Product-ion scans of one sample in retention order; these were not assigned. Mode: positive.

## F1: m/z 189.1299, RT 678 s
strong (>30%): 134.096 149.121
medium (5-30%): 106.904 119.070 121.093 135.112 148.112 151.124 158.095 161.115

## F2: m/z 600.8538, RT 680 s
strong (>30%): 158.966 226.951 362.931 430.910
medium (5-30%): 228.954 294.944 431.903 434.828 498.894 499.902

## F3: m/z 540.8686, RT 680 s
strong (>30%): 158.960 200.952 265.962 336.925
medium (5-30%): 226.956 227.955 265.999 266.953 362.919 538.619

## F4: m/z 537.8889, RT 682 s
strong (>30%): 200.951 265.961 336.922
medium (5-30%): 129.994 158.964 197.980 226.949 266.969 362.949 535.418

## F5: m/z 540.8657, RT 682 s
strong (>30%): 158.967 200.952 226.948
medium (5-30%): 135.003 227.955 265.963 340.131 381.186 407.668 508.292

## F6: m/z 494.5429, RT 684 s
strong (>30%): 158.963 201.869 226.952 270.304 358.157 448.323
medium (5-30%): 217.926 244.130 373.093 382.302

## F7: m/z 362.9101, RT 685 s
strong (>30%): 90.975 158.965 230.058
medium (5-30%): 159.970 186.221 204.170 215.037 226.952 231.055 361.243

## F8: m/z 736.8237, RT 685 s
strong (>30%): 226.951 430.914
medium (5-30%): 158.966 294.937 362.926 363.925 431.914 498.904 634.886 702.860

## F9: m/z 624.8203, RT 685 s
strong (>30%): 200.952 218.922 226.953
medium (5-30%): 216.925 282.986 336.922 352.896 366.895 421.234 592.867

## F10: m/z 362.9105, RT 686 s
strong (>30%): 158.964 226.953
medium (5-30%): 90.979 99.085 111.116 212.045 230.039 230.049 232.058 240.058

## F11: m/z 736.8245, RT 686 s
strong (>30%): 226.951 362.923 430.916 567.909
medium (5-30%): 296.947 367.183 498.897 566.877 566.915 702.871

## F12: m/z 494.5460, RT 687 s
strong (>30%): 200.960 226.952 242.279 251.127 263.190 288.155 347.379 349.935 408.803 491.281

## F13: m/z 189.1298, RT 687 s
strong (>30%): 134.096
medium (5-30%): 106.904 132.076 133.066 135.099 146.093 149.121 161.120 174.126 189.133

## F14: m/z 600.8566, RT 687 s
strong (>30%): 158.966 226.951 362.922
medium (5-30%): 294.938 336.922 364.928 430.909 498.922 533.456 566.892

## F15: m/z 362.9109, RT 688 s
strong (>30%): 90.977 158.964
medium (5-30%): 84.967 149.119 226.953 229.043 230.063 231.066 232.057 242.047

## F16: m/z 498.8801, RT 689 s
strong (>30%): 158.977 226.970
medium (5-30%): 90.986 250.153
weak (<5%): 195.155 227.976 292.915 299.940 327.194 441.256

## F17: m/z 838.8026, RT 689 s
strong (>30%): 226.971 362.958 430.950 498.943
medium (5-30%): 216.945 265.985 294.965 363.965 432.955 566.940

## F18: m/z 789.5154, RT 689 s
strong (>30%): 200.972 226.970 362.953 472.941 709.448
medium (5-30%): 158.975 430.953 447.937 469.963 540.931

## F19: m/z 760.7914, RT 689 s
strong (>30%): 226.972 352.919 362.953 422.919
medium (5-30%): 184.088 269.145 284.989 338.958 391.359 404.943

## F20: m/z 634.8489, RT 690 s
strong (>30%): 226.983
medium (5-30%): 158.985 294.979 362.978 430.969
weak (<5%): 227.981 228.988 336.966 366.944 503.452

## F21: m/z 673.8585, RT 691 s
strong (>30%): 158.987 200.979 226.980 266.001 336.973 404.976 447.959
medium (5-30%): 201.990 362.968 505.933

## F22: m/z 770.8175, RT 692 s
strong (>30%): 226.960 362.943 430.933
medium (5-30%): 158.968 294.952 363.943 498.924 566.906
weak (<5%): 227.963 431.937

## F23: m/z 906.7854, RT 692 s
strong (>30%): 226.959 362.941 430.931 498.923 566.917
medium (5-30%): 158.976 294.948 431.937 634.900 702.876

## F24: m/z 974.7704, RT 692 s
strong (>30%): 226.960 430.934 498.924 566.919 634.909 702.897
medium (5-30%): 294.951 362.938 635.900 703.906

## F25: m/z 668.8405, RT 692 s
strong (>30%): 226.961 430.935
medium (5-30%): 158.966 200.963 227.004 296.157 362.943 405.932 498.916 599.545

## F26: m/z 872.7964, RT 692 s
strong (>30%): 226.963 498.926 634.899 770.937
medium (5-30%): 362.940 420.908 430.928 431.934 530.902 770.888

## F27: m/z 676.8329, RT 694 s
strong (>30%): 200.950 336.927 404.911
medium (5-30%): 265.960 269.993 338.926 362.926 401.935 469.926 472.902

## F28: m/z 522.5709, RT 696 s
strong (>30%): 135.009 200.959 215.009 226.945 270.313 337.072 387.150 404.912 520.289 520.600

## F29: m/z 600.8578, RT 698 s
strong (>30%): 226.954 430.917 566.893
medium (5-30%): 158.965 200.955 294.936 362.933 363.936 438.864 567.909

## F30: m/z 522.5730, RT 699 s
strong (>30%): 90.978 158.954 200.952 226.946 230.926 242.279 270.326 323.087 385.147 404.916

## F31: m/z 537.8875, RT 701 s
strong (>30%): 129.987 158.962 197.972 200.952
medium (5-30%): 150.043 162.939 201.950 258.134 265.959 275.247

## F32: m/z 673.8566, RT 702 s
strong (>30%): 158.963 200.953 226.952 265.964 336.929
medium (5-30%): 216.936 333.955 335.960 381.307 401.952

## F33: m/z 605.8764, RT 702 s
strong (>30%): 129.988 158.965 200.953 226.954 265.963
medium (5-30%): 123.047 130.993 285.145 298.921 341.178

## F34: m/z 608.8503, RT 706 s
strong (>30%): 200.953 226.954 265.964 336.931 404.924 472.894
medium (5-30%): 129.991 268.947 498.910 583.470

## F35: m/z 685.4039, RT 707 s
strong (>30%): 226.954
medium (5-30%): 158.964 265.966 401.943 411.138 420.879 460.920 469.924 567.873 673.310

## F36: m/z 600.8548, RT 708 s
strong (>30%): 226.950 362.928
medium (5-30%): 158.964 200.950 294.946 430.916 431.918 498.897 566.896 570.854

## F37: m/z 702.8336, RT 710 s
strong (>30%): 226.975 362.966
medium (5-30%): 158.982 227.978 294.970 430.957
weak (<5%): 295.967 301.243 363.958 498.948

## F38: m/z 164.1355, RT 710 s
strong (>30%): 134.110 135.119
medium (5-30%): 106.077 117.071 120.093 122.108 136.121 147.115 148.126 149.135

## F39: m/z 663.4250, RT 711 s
strong (>30%): 226.975 495.314 551.391 552.386 607.456
medium (5-30%): 158.981 326.951 553.397 608.454 609.456

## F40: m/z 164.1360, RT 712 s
strong (>30%): 134.119 135.128 149.146
medium (5-30%): 104.085 117.079 120.100 135.094 136.130 137.130 148.136

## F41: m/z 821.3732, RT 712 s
strong (>30%): 226.990 685.547 686.557
medium (5-30%): 164.170 363.002 461.245 686.650 686.694 687.560 770.987

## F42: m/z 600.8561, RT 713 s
strong (>30%): 226.974 294.970 362.962 430.955 498.954
medium (5-30%): 90.985 158.979 161.035 464.938 598.464

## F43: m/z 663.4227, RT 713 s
strong (>30%): 158.975 226.974 551.380 552.381
medium (5-30%): 216.939 265.989 495.317 496.321 552.409 608.459

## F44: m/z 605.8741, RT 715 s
strong (>30%): 129.991 200.950 226.951 265.960
medium (5-30%): 90.981 158.963 197.975 198.957 362.920 603.405

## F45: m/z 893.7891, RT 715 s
strong (>30%): 226.948 265.963 430.911 498.893
medium (5-30%): 158.969 362.926 469.901 472.910 622.260 838.813

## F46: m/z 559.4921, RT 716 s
strong (>30%): 106.955 135.000 158.962 200.951 202.953 216.923 217.930 225.147 284.892 301.126

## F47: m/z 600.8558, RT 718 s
strong (>30%): 158.966 226.949 294.939 430.910
medium (5-30%): 227.947 242.930 304.961 362.923 433.913 568.407

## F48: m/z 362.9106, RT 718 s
strong (>30%): 158.962 230.061
medium (5-30%): 90.976 91.024 183.001 212.049 226.951 231.057 242.048 242.071

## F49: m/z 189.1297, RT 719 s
strong (>30%): 134.095 149.119
medium (5-30%): 115.055 117.071 118.063 131.070 147.098 156.081 158.076 160.112

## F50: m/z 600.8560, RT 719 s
strong (>30%): 226.949 362.923
medium (5-30%): 143.062 158.962 160.962 200.955 294.933 328.911 363.938 430.912

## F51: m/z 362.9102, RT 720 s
strong (>30%): 158.963 226.952
medium (5-30%): 90.979 212.072 230.059 231.065 232.058 240.052 344.219 361.134

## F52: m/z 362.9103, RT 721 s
strong (>30%): 90.978 149.119 158.964 159.979 226.949 230.060 232.055 240.052 241.057 304.103

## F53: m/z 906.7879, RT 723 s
strong (>30%): 226.950 362.923 430.911 498.901 566.889
medium (5-30%): 158.962 294.940 363.927 567.900 634.872

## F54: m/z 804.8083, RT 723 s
strong (>30%): 226.950 430.911 498.893
medium (5-30%): 293.170 294.933 362.923 566.857 566.894 598.867 641.040

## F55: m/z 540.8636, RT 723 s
strong (>30%): 200.950 226.947
medium (5-30%): 107.970 129.988 174.951 197.971 203.066 222.117 282.277 465.163

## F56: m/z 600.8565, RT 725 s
strong (>30%): 158.964 226.950 362.928 430.907
medium (5-30%): 243.937 294.935 362.997 432.908 498.897 566.881

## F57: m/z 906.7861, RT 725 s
strong (>30%): 226.950 362.926 430.911 566.888
medium (5-30%): 294.933 472.917 498.903 634.882 702.871 770.845

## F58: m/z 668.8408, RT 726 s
strong (>30%): 158.961 226.947 362.925 430.913
medium (5-30%): 265.962 446.881 467.230 498.896 556.870 566.891

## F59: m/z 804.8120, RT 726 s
strong (>30%): 226.949 227.942 430.911 566.890
medium (5-30%): 319.278 498.897 598.875 634.876 702.856 770.840

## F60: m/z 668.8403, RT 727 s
strong (>30%): 226.948 430.906 498.893
medium (5-30%): 158.961 228.952 294.939 362.920 437.173 509.907 566.877

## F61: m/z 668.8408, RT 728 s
strong (>30%): 226.951 362.925 430.914 566.886
medium (5-30%): 158.963 200.944 226.985 227.951 228.950 498.886

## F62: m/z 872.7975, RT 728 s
strong (>30%): 226.950
medium (5-30%): 158.960 242.924 294.944 362.919 430.914 533.935 566.883 702.870 838.840

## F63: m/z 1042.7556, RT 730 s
strong (>30%): 226.950 362.922 430.913 498.901 566.886 634.874 702.859 703.854 770.854
medium (5-30%): 158.966

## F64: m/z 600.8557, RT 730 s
strong (>30%): 158.962 226.950 362.923
medium (5-30%): 236.963 256.978 430.911 431.911 498.905 499.915 566.865

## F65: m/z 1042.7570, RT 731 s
strong (>30%): 158.962 226.952 362.926 430.914 498.900 566.889 634.875 702.864 770.849
medium (5-30%): 703.853

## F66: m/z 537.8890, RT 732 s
strong (>30%): 129.986 158.961 200.952 226.949 265.966
medium (5-30%): 147.992 197.970 516.356 535.335 536.321

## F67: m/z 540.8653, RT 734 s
strong (>30%): 200.952 226.953
medium (5-30%): 185.890 201.975 219.104 255.285 265.965 312.024 337.944 540.859

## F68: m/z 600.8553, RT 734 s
strong (>30%): 226.951 294.939 362.928 430.911
medium (5-30%): 158.963 227.951 243.951 362.968 498.905 566.886

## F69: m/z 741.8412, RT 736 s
strong (>30%): 158.967 226.952 265.961 336.927 362.928 430.914
medium (5-30%): 175.042 380.892 401.273 404.913

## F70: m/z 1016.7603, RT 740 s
strong (>30%): 226.944
medium (5-30%): 135.004 158.958 200.943 242.928 430.898 472.876 608.863 676.853 741.872

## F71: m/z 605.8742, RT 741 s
strong (>30%): 200.933 226.927 265.941
medium (5-30%): 158.951 232.044 234.878 310.895 331.109 362.899 366.888

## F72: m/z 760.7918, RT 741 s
strong (>30%): 158.949 226.933 404.877 430.873 472.872
medium (5-30%): 336.893 352.865 362.894 393.266 542.835

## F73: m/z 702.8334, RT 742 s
strong (>30%): 226.915
medium (5-30%): 158.939 294.888 362.865 430.843 498.817
weak (<5%): 225.916 228.919 430.905 566.794

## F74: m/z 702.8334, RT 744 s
strong (>30%): 226.899
medium (5-30%): 158.928 227.901 294.871 362.842 430.813
weak (<5%): 265.896 363.854 431.823 566.752

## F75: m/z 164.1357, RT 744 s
strong (>30%): 120.052 134.065 135.073 149.084
medium (5-30%): 106.042 117.029 135.039 136.077 137.083 148.081

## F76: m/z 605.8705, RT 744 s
strong (>30%): 200.906 226.898 265.904
medium (5-30%): 197.932 198.908 242.874 251.934 276.057 336.855 378.807

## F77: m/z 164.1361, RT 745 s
strong (>30%): 134.057 135.063 149.072
medium (5-30%): 106.032 120.044 121.049 122.057 130.021 136.069 148.067

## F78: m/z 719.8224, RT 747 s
strong (>30%): 158.919 226.888 242.856 362.829
medium (5-30%): 243.874 265.886 310.847 378.802 379.799 430.815

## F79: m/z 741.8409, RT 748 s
strong (>30%): 200.917 226.915 265.920 336.866
medium (5-30%): 158.944 294.886 378.839 401.866 404.855 430.839

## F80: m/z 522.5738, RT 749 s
strong (>30%): 522.570
medium (5-30%): 158.958 200.941
weak (<5%): 190.914 197.959 250.896 250.937 270.302 384.878 455.245

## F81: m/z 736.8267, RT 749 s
strong (>30%): 226.938
medium (5-30%): 158.957 227.940 362.902 430.890 430.959 498.874 566.853 702.837 703.809

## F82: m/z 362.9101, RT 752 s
strong (>30%): 158.972 230.072
medium (5-30%): 90.982 134.098 160.970 226.960 231.077 240.070 243.074 344.246

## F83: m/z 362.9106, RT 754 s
strong (>30%): 158.985
medium (5-30%): 187.083 215.065 219.171 225.059 226.980 230.092 232.091 242.081 263.193

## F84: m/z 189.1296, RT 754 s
strong (>30%): 134.114 149.139
medium (5-30%): 91.088 106.078 115.069 142.089 146.103 150.145 159.118 160.132

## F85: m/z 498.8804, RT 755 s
strong (>30%): 158.989 226.988
medium (5-30%): 90.992 159.023 159.991 227.996 294.981
weak (<5%): 189.050 335.247 495.660

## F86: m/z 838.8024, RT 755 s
strong (>30%): 226.988 362.984 430.981
medium (5-30%): 227.991 294.983 431.986 498.982 566.975 634.981 702.972

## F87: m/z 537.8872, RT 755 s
strong (>30%): 130.009 200.985 266.004
medium (5-30%): 131.010 158.988 198.003 198.991 226.989 268.981 366.985

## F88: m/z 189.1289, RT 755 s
strong (>30%): 134.117 149.143 174.149
medium (5-30%): 103.976 135.120 148.133 150.147 157.108 160.136 175.132

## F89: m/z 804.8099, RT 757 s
strong (>30%): 226.977 362.969 430.964
medium (5-30%): 158.983 159.989 242.953 413.343 566.955 634.956 801.590

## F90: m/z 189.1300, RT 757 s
strong (>30%): 134.112 149.137
medium (5-30%): 100.968 107.090 117.075 121.103 147.122 148.123 159.118 164.075

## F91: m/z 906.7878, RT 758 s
strong (>30%): 226.970 362.958 430.948 498.945
medium (5-30%): 227.972 294.965 431.952 566.936 634.930 770.901

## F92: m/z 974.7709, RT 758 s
strong (>30%): 226.970 362.954 430.952 498.942 566.934 634.930
medium (5-30%): 158.976 431.947 702.919 838.907

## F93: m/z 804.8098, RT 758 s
strong (>30%): 226.968 430.948 498.939 634.930
medium (5-30%): 158.977 362.956 437.216 531.198 692.883 702.930

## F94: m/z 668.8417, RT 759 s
strong (>30%): 226.961 362.944 430.934
medium (5-30%): 158.969 294.953 295.956 448.904 498.931 566.907 568.934

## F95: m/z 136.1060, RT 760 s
strong (>30%): 120.081 121.089
medium (5-30%): 106.065 118.065 122.092 134.098
weak (<5%): 93.056 93.076 104.049 107.072

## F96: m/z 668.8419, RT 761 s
strong (>30%): 158.966 226.953 430.918
medium (5-30%): 265.969 359.035 362.926 498.901 566.889 634.886 638.361

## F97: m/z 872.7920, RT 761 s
strong (>30%): 158.964 226.955 362.935 430.917 498.903 702.875
medium (5-30%): 393.305 605.917 772.856 839.837

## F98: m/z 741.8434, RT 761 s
strong (>30%): 158.964 226.953 265.961 294.934 336.931
medium (5-30%): 200.953 362.936 404.911 469.926 472.904

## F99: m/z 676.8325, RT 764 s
strong (>30%): 226.951 336.921 404.910 469.921 472.892
medium (5-30%): 242.917 362.919 401.937 430.910 447.896

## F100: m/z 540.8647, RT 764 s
strong (>30%): 129.985 135.004 158.960 200.949 226.947
medium (5-30%): 197.967 243.932 265.957 268.933 362.916

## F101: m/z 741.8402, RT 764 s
strong (>30%): 226.949 265.957 336.921
medium (5-30%): 200.951 242.923 333.947 362.918 404.910 430.910 540.889

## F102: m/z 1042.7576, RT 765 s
strong (>30%): 226.951 362.922 430.909 498.899 566.889 634.872 702.872 770.852
medium (5-30%): 294.940 771.866

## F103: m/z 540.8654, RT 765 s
strong (>30%): 200.951 226.950
medium (5-30%): 129.985 158.963 179.076 197.969 336.918 420.847 538.553 539.241

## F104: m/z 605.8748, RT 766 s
strong (>30%): 158.960 200.951 226.949 230.060 265.963
medium (5-30%): 129.987 242.925 266.966 336.919 362.929

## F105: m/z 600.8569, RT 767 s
strong (>30%): 158.964 226.951 362.924 430.915
medium (5-30%): 215.103 294.947 431.898 498.895 564.317 566.896

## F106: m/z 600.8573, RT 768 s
strong (>30%): 226.951 362.927 430.910
medium (5-30%): 158.960 227.958 237.104 352.904 430.774 498.889 566.889

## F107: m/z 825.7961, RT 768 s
strong (>30%): 226.950 265.962 420.895
medium (5-30%): 158.963 227.951 362.926 430.906 431.910 488.875 626.847

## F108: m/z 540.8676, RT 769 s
strong (>30%): 200.951 226.949 265.962
medium (5-30%): 129.986 158.962 160.970 202.985 203.067 315.923 510.277

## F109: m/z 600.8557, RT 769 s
strong (>30%): 226.951 362.926 430.913
medium (5-30%): 158.963 294.936 361.184 363.927 394.892 498.911 566.894

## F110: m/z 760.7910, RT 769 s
strong (>30%): 226.950 352.894
medium (5-30%): 159.969 200.947 227.958 276.931 362.923 430.917 472.893 608.890

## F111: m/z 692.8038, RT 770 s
strong (>30%): 216.920 226.951 354.893
medium (5-30%): 149.005 336.923 352.909 362.924 406.945 446.983 472.911

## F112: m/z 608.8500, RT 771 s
strong (>30%): 200.952 226.950
medium (5-30%): 129.988 158.963 242.923 265.964 266.961 268.945 271.034 336.926

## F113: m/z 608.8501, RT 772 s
strong (>30%): 200.957 226.957
medium (5-30%): 123.042 129.988 201.959 265.965 266.974 268.963 270.985 336.934

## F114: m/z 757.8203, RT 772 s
strong (>30%): 216.924 226.957 420.887
medium (5-30%): 158.965 265.973 353.914 362.932 401.934 430.921 540.901

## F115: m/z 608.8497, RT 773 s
strong (>30%): 158.974 200.967 226.968 265.981
medium (5-30%): 129.995 197.984 208.967 228.968 270.996 362.956

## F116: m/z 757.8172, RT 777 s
strong (>30%): 226.990 430.994 488.961 676.975
medium (5-30%): 294.984 352.960 362.986 364.003 431.990 503.020

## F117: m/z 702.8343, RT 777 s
strong (>30%): 226.985 362.981
medium (5-30%): 158.987 227.991 294.982 430.976
weak (<5%): 363.982 431.984 498.978 566.976

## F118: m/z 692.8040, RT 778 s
strong (>30%): 158.991 226.985 352.943 362.984 420.950
medium (5-30%): 336.981 422.944 430.973 472.960 488.954

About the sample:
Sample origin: Acropora yongei
MS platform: maXis
Material: coral tissue extract
Method: C18 UPLC, positive ESI, maXis Q-TOF
Extract: 70% methanol
Study: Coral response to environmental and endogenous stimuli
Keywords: coral, bleaching, growth, ontogeny
